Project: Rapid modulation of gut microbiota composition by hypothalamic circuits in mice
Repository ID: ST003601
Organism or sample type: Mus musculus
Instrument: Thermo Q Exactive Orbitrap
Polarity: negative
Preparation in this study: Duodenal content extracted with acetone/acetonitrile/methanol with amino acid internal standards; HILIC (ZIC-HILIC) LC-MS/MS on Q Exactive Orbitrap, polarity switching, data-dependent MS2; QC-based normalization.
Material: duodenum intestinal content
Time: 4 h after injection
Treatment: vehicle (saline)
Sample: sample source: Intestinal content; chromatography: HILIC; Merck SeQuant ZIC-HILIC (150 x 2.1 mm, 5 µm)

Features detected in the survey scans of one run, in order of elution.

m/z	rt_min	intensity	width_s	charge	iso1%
75.0090	17.41	4.6e5	342	-	-
90.9805	17.41	3.7e5	35	-	-
229.0042	17.41	9.3e4	77	-	-
246.9878	17.41	6.1e4	265	-	-
313.1881	17.41	5.0e4	16	-	-
453.2859	17.41	4.9e4	74	-	-
91.0271	17.47	3.8e5	13	-	-
90.9903	17.47	8.5e4	45	-	-
181.9481	17.47	4.6e4	86	-	-
162.9835	17.47	4.4e4	96	-	-
114.0208	17.47	3.9e4	35	-	-
118.0241	17.47	3.4e4	22	-	-
310.9316	17.47	3.1e4	74	-	-
91.0137	17.52	1.5e5	35	-	-
229.0062	17.52	8.3e4	472	-	-
275.9058	17.52	4.9e4	16	-	-
221.9034	17.52	3.6e4	51	-	-
220.9627	17.52	3.4e4	26	-	-
91.0284	17.57	3.2e5	16	-	-
282.1206	17.57	1.3e5	13	-	-
241.0945	17.63	2.3e5	26	-	-
248.9219	17.63	1.9e5	192	-	-
199.0731	17.63	2.6e4	26	-	-
68.9958	17.68	3.7e5	29	-	-
268.1048	17.68	2.7e5	19	-	-
211.0844	17.68	2.0e5	26	-	-
140.0366	17.73	5.7e4	54	-	-
146.9729	17.73	4.7e4	80	-	-
116.9084	17.73	4.5e4	26	-	-
185.0575	17.73	4.1e4	58	-	-
213.1249	17.73	3.8e4	42	-	-
143.0362	17.73	3.6e4	26	-	-
92.9286	17.79	5.1e4	26	-	-
84.9437	17.79	4.1e4	51	-	-
159.9663	17.79	4.0e4	176	-	-
666.1635	17.79	2.9e4	19	-	-
255.2331	17.79	2.5e4	32	-	-
91.0272	17.84	4.5e5	26	-	-
176.9178	17.84	9.4e4	19	-	-
88.0045	17.84	5.3e4	141	-	-
69.0095	17.84	4.4e4	154	-	-
160.0448	17.84	3.9e4	38	-	-
127.0527	17.84	2.8e4	42	-	-
170.9453	17.89	5.0e4	64	-	-
119.0362	17.89	3.6e4	29	-	-
342.1418	17.95	5.6e4	16	-	-
112.0417	17.95	5.0e4	77	-	-
137.0467	17.95	4.5e4	70	-	-
467.3016	17.95	4.0e4	80	-	-
243.0097	17.95	4.0e4	35	-	-
182.9229	17.95	3.1e4	29	-	-
153.0316	17.95	2.6e4	32	-	-
181.9386	18.00	7.6e4	208	-	-
317.1835	18.00	5.8e4	22	-	-
173.0577	18.00	4.9e4	45	-	-
213.9113	18.00	4.2e4	51	-	-
168.8880	18.00	3.8e4	29	-	-
242.9438	18.00	3.4e4	22	-	-
274.1519	18.11	1.4e5	13	-	-
347.1939	18.11	1.3e5	13	-	-
450.2859	18.11	3.4e4	19	-	-
303.1673	18.16	8.1e4	22	-	-
199.8876	18.16	3.4e4	19	-	-
90.9820	18.21	4.0e5	13	-	-
91.0203	18.21	9.3e4	86	-	-
346.0561	18.21	5.5e4	38	-	-
326.9037	18.21	4.1e4	64	-	-
143.0724	18.21	4.0e4	83	-	-
245.0544	18.21	3.4e4	32	-	-
61.9899	18.21	2.6e4	26	-	-
216.1359	18.27	2.9e5	16	-	-
154.9999	18.27	4.1e4	22	-	-
98.0257	18.27	3.5e4	19	-	-
90.9812	18.32	4.5e5	19	-	-
68.9958	18.32	3.0e5	29	-	-
159.9731	18.32	7.4e4	115	-	-
313.0985	18.32	5.0e4	83	-	-
190.0190	18.32	3.4e4	115	-	-
91.0289	18.37	2.3e5	29	-	-
91.9908	18.37	6.7e4	77	-	-
144.0466	18.37	4.6e4	26	-	-
265.9504	18.37	4.5e4	45	-	-
185.0131	18.37	3.5e4	42	-	-
246.1459	18.43	4.2e5	13	-	-
570.2282	18.43	1.2e5	16	-	-
135.9221	18.43	3.5e4	67	-	-
137.0256	18.48	6.0e4	154	-	-
145.9509	18.48	4.3e4	125	-	-
213.9113	18.48	4.1e4	29	-	-
202.1205	18.53	1.6e5	16	-	-
182.9806	18.53	6.7e4	19	-	-
260.1361	18.59	2.0e5	13	-	-
242.9436	18.59	3.5e4	32	-	-
114.9911	18.59	3.3e4	54	-	-
141.0317	18.64	5.0e4	48	-	-
82.9467	18.64	4.8e4	22	-	-
229.1558	18.64	3.3e4	26	-	-
68.9958	18.69	2.8e5	22	-	-
213.1250	18.69	4.4e4	13	-	-
165.0568	18.69	4.0e4	22	-	-
